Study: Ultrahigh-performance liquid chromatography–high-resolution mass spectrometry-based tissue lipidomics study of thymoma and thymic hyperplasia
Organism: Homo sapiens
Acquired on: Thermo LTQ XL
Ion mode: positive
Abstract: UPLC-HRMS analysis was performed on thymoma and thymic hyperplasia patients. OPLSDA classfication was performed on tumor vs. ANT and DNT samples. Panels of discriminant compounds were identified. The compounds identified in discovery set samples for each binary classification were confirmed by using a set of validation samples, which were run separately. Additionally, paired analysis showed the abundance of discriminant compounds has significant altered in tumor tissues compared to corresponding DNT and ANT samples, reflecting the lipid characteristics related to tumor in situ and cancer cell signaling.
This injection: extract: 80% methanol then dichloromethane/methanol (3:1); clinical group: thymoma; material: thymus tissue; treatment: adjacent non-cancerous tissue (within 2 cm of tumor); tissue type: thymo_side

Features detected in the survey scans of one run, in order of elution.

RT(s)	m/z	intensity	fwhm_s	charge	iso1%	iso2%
540	760.368	5.6e3	14	3	195	-
540	761.702	5.1e3	7	-	-	-
540	760.333	4.7e3	12	2	131	-
540	761.427	4.6e3	10	-	-	-
540	618.163	4.3e3	20	-	-	-
540	760.353	4.2e3	10	2	92	-
540	190.274	3.8e3	14	-	-	-
540	760.290	3.7e3	10	2	123	-
541	876.550	1.5e4	18	1	50	-
541	190.399	6.2e3	18	-	-	-
541	810.535	5.2e3	8	-	-	-
541	760.278	5.0e3	10	2	127	-
541	761.714	4.8e3	11	-	-	-
541	198.677	4.6e3	22	-	-	-
541	761.192	4.1e3	9	3	216	-
541	760.943	3.8e3	12	2	103	-
542	760.631	3.5e4	15	1	40	13
542	761.549	2.1e4	13	1	30	-
542	944.537	7.7e3	11	1	51	-
542	760.722	7.4e3	16	-	-	-
542	760.739	6.8e3	17	1	54	-
542	760.413	6.5e3	16	3	121	-
542	565.536	5.9e3	16	-	-	-
542	761.414	5.5e3	8	-	-	-
542	760.902	4.5e3	13	-	-	-
542	760.259	3.6e3	7	1	73	-
542	760.847	3.6e3	8	-	-	-
542	761.435	3.5e3	13	-	-	-
542	760.924	3.4e3	13	3	77	-
543	760.662	1.5e4	20	-	-	-
543	760.493	1.3e4	13	1	49	-
543	783.567	1.2e4	17	1	27	-
543	810.651	1.1e4	17	1	51	-
543	760.461	6.9e3	18	1	75	-
543	609.591	6.9e3	13	1	34	-
543	198.668	6.7e3	10	-	-	-
544	760.552	5.0e4	10	1	50	13
544	196.781	1.2e4	6	-	-	-
544	832.579	8.2e3	17	1	57	-
544	761.498	6.9e3	14	-	-	-
544	926.565	4.8e3	14	1	56	-
544	760.876	3.8e3	5	-	-	-
545	564.533	1.8e4	12	-	-	-
545	794.568	1.2e4	14	1	56	-
545	760.748	8.1e3	15	1	47	-
545	760.785	5.4e3	16	-	-	-
545	618.173	3.6e3	7	-	-	-
545	772.609	3.4e3	11	-	-	-
546	761.662	6.6e3	14	-	-	-
546	202.652	5.9e3	15	-	-	-
546	998.283	5.9e3	11	1	78	62
546	761.701	4.1e3	7	-	-	-
546	787.642	3.6e3	12	-	-	-
547	810.570	1.6e4	15	1	59	-
547	810.526	9.7e3	13	1	50	-
547	810.683	6.3e3	11	-	-	-
547	655.467	5.0e3	13	1	47	-
547	761.487	4.2e3	7	-	-	-
547	634.520	3.6e3	13	-	-	-
547	810.723	3.5e3	9	-	-	-
548	757.621	4.1e4	16	1	43	-
548	783.634	9.1e3	18	1	59	-
548	810.669	7.8e3	17	1	49	-
548	1010.531	3.5e3	19	-	-	-
549	196.783	1.2e4	14	-	-	-
549	198.674	7.8e3	23	-	-	-
549	639.493	7.6e3	16	1	50	-
549	796.618	7.2e3	18	1	63	-
549	784.583	3.3e3	18	-	-	-
550	246.242	3.8e3	29	-	-	-
550	811.546	3.8e3	12	-	-	-
551	702.540	4.5e3	15	-	-	-
551	811.658	4.3e3	11	-	-	-
552	786.558	5.8e3	14	1	51	-
553	113.107	5.8e4	31	-	-	-
553	172.133	5.9e3	30	-	-	-
553	198.676	4.5e3	10	-	-	-
553	388.341	3.5e3	12	-	-	-
553	810.532	3.3e3	6	-	-	-
554	786.577	1.2e4	5	-	-	-
555	196.786	7.5e3	6	-	-	-
556	550.553	5.6e3	16	-	-	-
556	582.580	5.6e3	15	-	-	-
556	962.762	4.5e3	15	-	-	-
557	566.549	2.6e4	13	-	-	-
557	636.555	9.8e3	16	-	-	-
557	198.666	3.5e3	5	-	-	-
558	809.649	8.7e3	15	-	-	-
560	103.122	1.1e4	23	-	-	-
560	550.626	5.5e3	80	-	-	-
560	275.277	3.8e3	98	-	-	-
561	567.551	6.6e3	16	-	-	-
561	600.517	3.6e3	55	1	40	-
561	464.372	3.4e3	18	-	-	-
562	113.107	6.5e4	36	-	-	-
564	144.138	3.6e3	15	-	-	-
566	786.556	2.0e4	17	1	46	-
566	114.110	3.4e3	35	-	-	-
568	813.617	6.8e4	19	1	21	-
568	582.591	5.7e3	15	1	52	-
569	786.498	9.6e3	18	1	51	-
569	786.719	7.4e3	11	1	57	-
569	786.344	4.2e3	9	-	-	-
569	946.767	3.8e3	23	-	-	-
569	693.523	3.4e3	21	-	-	-
570	786.671	2.1e4	11	-	-	-
570	786.523	2.1e4	10	1	49	-
570	592.564	1.5e4	15	-	-	-
570	787.662	1.1e4	17	1	29	-
570	786.743	6.6e3	19	-	-	-
570	786.480	5.5e3	16	-	-	-
570	786.427	5.2e3	17	-	-	-
570	841.574	5.0e3	21	-	-	-
571	808.579	2.5e4	29	-	-	-
571	787.568	2.2e4	14	1	32	-
571	786.546	1.4e4	19	1	48	-
571	903.570	1.1e4	12	-	-	-
571	786.690	9.6e3	14	1	45	28
571	822.081	4.0e3	8	-	-	-
571	682.360	4.0e3	42	-	-	-
571	786.325	3.7e3	6	2	101	-
571	787.734	3.4e3	18	-	-	-
572	787.633	2.1e4	15	1	33	-
573	692.520	1.1e4	15	-	-	-
573	196.652	1.0e4	20	2	25	-
573	787.704	4.7e3	14	1	66	-
573	196.903	4.7e3	20	-	-	-
573	786.932	3.8e3	9	2	66	-
574	809.583	1.1e4	30	1	12	-
574	840.571	9.2e3	23	-	-	-
574	874.571	5.9e3	10	1	45	-
574	970.554	5.3e3	17	1	60	-
574	942.559	4.6e3	12	1	44	-
575	902.565	1.4e4	17	-	-	-
575	786.505	1.0e4	18	-	-	-
575	786.681	9.3e3	20	-	-	-
575	788.582	6.4e3	14	-	-	-
575	787.498	4.1e3	14	-	-	-
575	973.787	3.4e3	34	-	-	-
576	786.578	4.9e4	11	-	-	-
576	786.529	1.5e4	12	-	-	-
576	593.567	5.6e3	13	-	-	-
576	1036.546	4.2e3	12	-	-	-
576	810.651	3.9e3	14	-	-	-
576	786.346	3.9e3	10	2	79	-
577	786.537	1.6e4	13	-	-	-
577	787.676	7.7e3	10	-	-	-
578	786.638	3.5e4	21	-	-	-
578	196.784	8.4e3	19	-	-	-
578	786.732	5.0e3	20	-	-	-
578	740.518	3.6e3	21	1	50	-
579	786.462	6.8e3	19	1	56	-
579	198.672	6.1e3	7	-	-	-
579	794.678	4.0e3	19	-	-	-
580	748.583	1.8e4	19	1	44	-
580	760.602	4.4e3	6	-	-	-
581	790.531	1.0e4	16	-	-	-
581	728.601	7.1e3	14	-	-	-
581	787.553	6.1e3	5	-	-	-
581	768.506	5.4e3	15	-	-	-
581	198.677	5.0e3	8	-	-	-
581	627.492	4.0e3	11	-	-	-
582	972.492	5.5e3	17	-	-	-
583	660.554	1.5e4	12	-	-	-
583	750.599	1.1e4	15	1	35	-
583	541.536	9.3e3	12	1	19	-
583	884.518	8.3e3	16	1	39	-
583	585.590	7.6e3	12	1	41	-
583	769.590	5.8e3	16	-	-	-
583	718.517	3.9e3	15	-	-	-
584	794.566	4.8e4	15	1	36	11
584	196.782	8.3e3	27	-	-	-
584	644.595	7.5e3	11	1	61	-
584	721.545	5.1e3	18	-	-	-
585	686.570	3.5e4	12	1	39	-
585	658.538	2.4e4	11	1	40	-
585	688.585	2.0e4	12	1	47	11
585	820.617	8.1e3	16	1	45	-
585	791.534	4.9e3	18	-	-	-
585	972.783	4.8e3	27	-	-	-
585	729.605	4.2e3	11	-	-	-
585	627.502	3.8e3	18	-	-	-
585	429.282	3.7e3	5	-	-	-
585	970.766	3.3e3	21	-	-	-
586	540.533	2.8e4	12	-	-	-
586	768.585	1.1e4	14	-	-	-
586	713.588	1.0e4	15	1	27	-
586	661.557	5.9e3	15	-	-	-
586	856.524	4.7e3	16	-	-	-
586	973.497	3.4e3	16	-	-	-
586	577.496	3.3e3	25	-	-	-
588	684.554	1.5e4	16	-	-	-
588	768.518	7.2e3	20	-	-	-
589	330.336	2.4e4	311	-	-	-
589	944.751	4.7e3	31	-	-	-
589	624.554	3.7e3	16	-	-	-
589	882.603	3.6e3	10	-	-	-
589	596.523	3.5e3	10	-	-	-
591	712.585	2.2e4	15	-	-	-
591	747.560	3.8e3	10	-	-	-
